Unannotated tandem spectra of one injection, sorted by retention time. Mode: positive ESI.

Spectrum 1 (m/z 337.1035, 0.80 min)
(337.103,100) (317.205,11) (293.183,8) (279.154,13) (276.133,12) (267.177,18) (253.936,9) (227.020,16) (223.093,20) (174.020,11)
(151.805,13)

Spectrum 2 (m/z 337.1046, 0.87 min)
(337.104,100) (335.191,8) (321.127,11) (297.246,11) (295.197,9) (284.094,2) (252.216,3) (247.053,9) (241.865,8) (223.102,8)
(195.086,4) (162.908,12) (133.098,12) (82.923,12)

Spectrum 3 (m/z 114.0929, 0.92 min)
(114.093,100) (111.126,4) (97.993,30) (95.984,4) (95.014,31)

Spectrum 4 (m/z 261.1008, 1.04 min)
(243.232,83) (243.133,76) (223.099,100) (215.145,83) (205.034,72) (198.111,57) (131.065,93)

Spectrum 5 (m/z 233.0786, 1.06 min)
(233.075,100) (231.172,7) (216.950,20) (215.007,16) (214.095,14) (213.100,23) (209.239,20) (209.064,47) (202.171,21) (199.947,18)
(196.066,14) (193.934,21) (189.845,29) (189.152,20) (186.977,21) (181.005,6) (179.018,24) (178.999,20) (176.931,16) (174.946,29)
(170.954,16) (160.986,14) (158.015,20) (156.134,21) (152.942,14) (151.072,25) (141.065,20) (127.112,9) (125.096,14) (105.031,17)
(104.099,6) (94.062,18) (87.937,21) (87.088,6) (83.866,16)

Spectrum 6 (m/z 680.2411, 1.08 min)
(634.316,24) (540.638,28) (517.547,13) (501.513,27) (484.241,28) (465.041,22) (416.935,27) (368.697,16) (366.138,23) (365.137,100)
(340.206,10) (338.115,39) (337.261,76) (337.105,35) (337.092,17) (337.084,22) (334.936,22) (307.186,27) (289.104,35)

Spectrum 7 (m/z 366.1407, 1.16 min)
(366.138,100) (342.165,14) (327.907,18) (324.657,26) (291.196,4) (282.094,15) (275.002,33) (269.071,8) (261.048,18) (243.111,13)
(219.003,26) (212.960,28) (179.138,23) (130.996,27)

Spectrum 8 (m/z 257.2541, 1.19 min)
(255.228,21) (255.155,22) (245.943,39) (239.244,25) (239.195,21) (239.118,26) (237.218,35) (237.189,32) (236.951,38) (231.925,20)
(222.158,29) (219.212,100) (219.130,24) (214.115,36) (210.014,27) (196.099,45) (185.014,20) (181.053,28) (117.098,38)

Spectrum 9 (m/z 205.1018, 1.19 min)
(189.084,47) (188.074,100) (163.025,29) (160.088,28) (146.060,24) (144.081,30) (143.069,24) (142.066,24) (119.066,32) (115.057,21)
(113.962,30) (98.969,30) (82.887,24)

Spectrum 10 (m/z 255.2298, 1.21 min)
(241.216,90) (239.146,79) (238.153,46) (237.219,88) (221.210,56) (221.121,79) (220.209,65) (219.214,75) (215.191,100) (211.977,62)
(207.080,35) (207.057,65) (182.166,60) (167.086,65) (163.074,85) (124.838,94) (111.114,94)

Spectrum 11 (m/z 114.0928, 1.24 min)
(114.095,100) (113.098,29) (113.072,40) (113.033,28)

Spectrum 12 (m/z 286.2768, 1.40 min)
(284.299,79) (284.211,36) (284.154,90) (268.219,60) (268.197,62) (267.249,71) (265.904,67) (263.139,100) (261.238,52) (258.261,72)
(257.251,55) (249.776,17) (244.986,60) (243.229,65) (227.038,53) (154.101,97) (113.135,84) (98.100,64) (95.086,59)

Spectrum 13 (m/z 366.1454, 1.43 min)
(342.176,100) (326.773,87) (319.143,59) (317.198,78) (285.269,85) (281.136,67) (218.892,70) (178.840,59) (100.993,70)

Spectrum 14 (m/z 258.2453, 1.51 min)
(240.107,35) (237.220,92) (215.080,73) (211.120,75) (207.180,100) (188.037,27) (184.919,31) (159.138,43) (140.036,43) (122.102,76)
(105.070,69)

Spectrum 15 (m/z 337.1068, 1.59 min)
(337.105,100) (321.312,20) (314.136,20) (303.313,17) (295.201,18) (295.054,22) (287.813,19) (213.865,20) (213.769,33) (188.072,23)
(165.095,21) (121.068,30) (86.013,22) (75.090,14)

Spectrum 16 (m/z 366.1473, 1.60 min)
(354.974,42) (351.753,27) (342.173,48) (334.216,48) (332.922,61) (325.342,73) (325.163,48) (319.147,100) (317.209,56) (315.174,45)
(310.920,64) (305.876,42) (305.027,69) (293.197,41) (281.120,42) (280.713,69) (279.128,28) (269.234,77) (254.066,56) (130.980,48)
(82.983,44)

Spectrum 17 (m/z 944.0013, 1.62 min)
(944.001,100) (934.956,24) (753.565,14) (628.879,23) (626.735,20) (623.505,7) (566.979,16) (528.975,21) (506.939,13) (497.461,25)
(456.000,27) (410.994,24) (228.080,18) (137.144,19)

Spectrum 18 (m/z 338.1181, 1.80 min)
(335.184,43) (333.822,33) (332.377,37) (329.766,67) (314.132,51) (313.205,47) (310.253,100) (303.184,61) (298.891,43) (298.272,67)
(293.183,50) (289.240,66) (281.023,43) (272.993,9) (271.161,39) (255.110,51) (251.865,50) (240.073,76) (237.925,33) (217.005,33)
(216.077,66) (201.860,56) (183.218,74) (165.963,56)

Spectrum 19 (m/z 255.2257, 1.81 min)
(253.105,51) (253.070,42) (239.152,56) (238.223,48) (237.229,51) (235.003,50) (225.054,50) (219.217,39) (214.016,18) (213.216,39)
(212.070,35) (211.965,30) (211.028,77) (195.208,42) (193.982,45) (185.155,42) (184.132,31) (182.075,43) (173.978,46) (167.915,42)
(167.085,51) (143.107,100) (97.095,64)

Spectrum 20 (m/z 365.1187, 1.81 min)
(360.300,71) (350.361,100) (343.171,65) (342.703,53) (335.388,74) (319.186,78) (244.780,65) (243.120,86) (205.077,78) (191.065,100)
(183.911,63)

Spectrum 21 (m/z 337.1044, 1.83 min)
(337.106,100) (334.769,7) (332.976,17) (317.184,22) (310.179,29) (309.223,4) (295.002,27) (294.227,40) (277.159,25) (265.810,30)
(260.094,14) (225.104,21) (197.045,19) (148.976,22) (93.053,25)

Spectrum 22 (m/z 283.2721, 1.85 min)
(281.109,44) (267.129,59) (263.097,61) (257.248,40) (255.060,47) (246.237,100) (215.209,61) (195.180,33) (164.148,66) (161.110,20)
(159.133,67) (151.031,64) (121.101,44)

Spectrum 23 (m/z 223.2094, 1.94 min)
(207.988,61) (182.188,100) (170.962,37) (159.957,20) (149.017,55) (141.964,59) (135.052,45) (130.951,69)

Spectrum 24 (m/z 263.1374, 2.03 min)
(261.112,100) (260.971,23) (247.206,10) (216.938,35) (172.930,13) (137.021,8) (119.018,33) (112.987,46)

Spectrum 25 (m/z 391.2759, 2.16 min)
(371.946,20) (353.191,18) (350.000,10) (328.167,22) (305.118,22) (265.015,39) (233.072,29) (229.045,24) (223.093,24) (149.024,100)
(148.971,24) (117.860,20)

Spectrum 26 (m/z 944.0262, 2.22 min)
(926.826,39) (854.603,47) (850.053,47) (815.098,70) (755.397,56) (747.121,47) (724.645,100) (721.033,51) (687.615,54) (684.815,59)
(678.325,64) (667.380,42) (653.504,34) (631.703,56) (609.933,36) (598.261,73) (555.071,47) (466.713,51) (463.070,63) (403.892,25)
(390.104,39) (337.100,59) (278.224,73) (203.053,71)

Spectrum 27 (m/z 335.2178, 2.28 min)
(335.217,48) (333.238,100) (333.176,62) (319.275,75) (313.212,34) (311.053,59) (297.174,54) (296.207,62) (288.908,46) (277.209,70)
(273.062,14) (269.878,57) (240.107,18) (223.093,79) (191.092,64) (161.062,61) (151.094,57) (137.063,84)

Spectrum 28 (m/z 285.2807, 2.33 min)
(285.279,100) (283.183,5) (283.139,14) (283.092,17) (271.198,11) (268.103,16) (266.157,18) (261.245,25) (257.259,16) (249.116,11)
(244.893,17) (243.226,21) (237.159,22) (226.097,18) (215.192,17) (209.156,18) (181.160,15) (151.011,8) (139.109,19) (121.099,24)
(87.969,3)

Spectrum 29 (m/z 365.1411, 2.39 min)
(365.137,100) (363.066,8) (359.397,6) (356.678,5) (336.252,9) (336.157,7) (326.701,12) (326.132,11) (323.138,7) (307.259,8)
(295.190,9) (270.100,12) (231.028,5) (212.821,9) (190.773,4) (87.893,5)

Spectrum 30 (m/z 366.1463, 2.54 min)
(364.274,53) (364.129,82) (362.127,44) (357.807,71) (343.175,52) (324.023,77) (315.668,100) (310.351,42) (309.083,19) (299.942,45)
(256.173,81) (253.074,68) (245.036,74) (238.850,39) (225.045,68) (162.830,73) (138.046,35)

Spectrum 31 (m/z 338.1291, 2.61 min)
(336.216,59) (335.053,91) (313.212,100) (297.170,57) (295.146,86) (285.057,91) (272.878,57) (233.960,70) (198.116,77) (197.235,77)
(181.074,61) (179.925,80) (169.119,86) (110.979,62)

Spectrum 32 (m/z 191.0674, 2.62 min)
(184.119,36) (172.109,20) (171.087,30) (168.979,22) (167.969,36) (146.140,17) (144.106,100) (142.059,29) (131.048,23) (129.982,29)

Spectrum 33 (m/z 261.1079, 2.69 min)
(259.257,64) (259.074,96) (243.046,68) (241.114,77) (237.125,79) (235.131,96) (226.160,62) (223.144,55) (223.123,66) (223.034,32)
(221.082,75) (170.060,74) (152.043,100)

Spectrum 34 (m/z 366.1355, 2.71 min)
(366.134,100) (363.211,35) (360.247,21) (348.111,32) (345.247,20) (345.199,24) (319.101,15) (311.081,35) (267.207,35) (257.261,30)
(257.047,18) (229.067,21) (223.102,30) (187.012,22) (167.063,27) (164.064,30) (151.006,32) (121.849,21) (119.016,34) (113.875,47)

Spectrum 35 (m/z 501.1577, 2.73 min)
(501.157,100) (499.181,40) (493.567,34) (481.233,29) (432.079,36) (409.060,22) (283.122,31) (248.133,26) (243.108,31) (241.896,43)
(240.743,12) (229.043,40) (221.014,56) (216.019,24) (211.089,30) (192.846,40) (167.073,47)

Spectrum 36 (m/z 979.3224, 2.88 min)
(975.926,18) (939.232,11) (939.184,14) (933.033,14) (899.202,15) (879.266,12) (851.183,13) (821.764,13) (796.171,26) (714.654,31)
(685.997,16) (674.586,18) (672.288,15) (642.679,19) (635.043,18) (631.077,12) (504.021,13) (503.177,10) (502.152,14) (501.508,19)
(501.229,20) (501.158,100) (496.538,27) (496.453,13) (409.833,12) (347.142,27) (340.955,15) (323.156,15) (316.008,16) (251.130,22)
(227.085,23) (185.092,15) (169.054,17) (163.913,18) (155.885,14) (155.027,23)

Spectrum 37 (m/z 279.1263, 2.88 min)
(277.129,37) (277.105,59) (274.923,62) (266.098,82) (255.063,100) (251.095,68) (237.036,35) (227.109,69) (224.051,91) (219.089,47)
(211.028,51) (207.056,75) (205.051,59) (185.071,46) (161.132,28) (157.987,34) (136.074,79) (134.911,87) (110.979,66)

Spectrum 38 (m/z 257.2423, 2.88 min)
(257.241,100) (255.228,35) (255.161,42) (255.133,37) (255.110,24) (254.904,42) (240.126,27) (239.060,28) (238.239,16) (237.224,35)
(237.140,33) (225.107,30) (223.096,31) (223.057,32) (219.213,25) (219.127,30) (216.062,35) (202.112,33) (197.034,28) (195.169,33)
(193.117,37) (170.975,38) (163.150,46) (153.090,29) (147.125,33) (144.114,32) (143.989,18) (129.085,43) (121.103,30) (105.029,29)

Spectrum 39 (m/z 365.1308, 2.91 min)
(365.135,100) (363.275,8) (363.131,11) (362.320,7) (358.903,9) (351.222,8) (345.775,1) (341.190,7) (323.170,9) (321.766,12)
(319.111,10) (310.158,4) (307.078,10) (297.167,8) (295.091,9) (285.142,9) (281.744,12) (263.026,10) (255.740,4) (252.985,10)
(234.914,10) (233.084,7) (224.159,10) (200.040,8) (187.061,8) (183.151,9) (167.070,10) (90.879,13)

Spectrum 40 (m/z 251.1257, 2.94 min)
(251.127,100) (249.150,11) (249.112,12) (248.187,10) (248.083,8) (229.079,19) (219.145,16) (185.095,13) (178.077,16) (175.075,11)
(172.898,11) (143.856,3) (131.087,11)

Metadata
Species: Homo sapiens
Instrument: maXis
Material: skin swab
Extract: ethanol-water (1:1)
Clinical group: healthy
Method: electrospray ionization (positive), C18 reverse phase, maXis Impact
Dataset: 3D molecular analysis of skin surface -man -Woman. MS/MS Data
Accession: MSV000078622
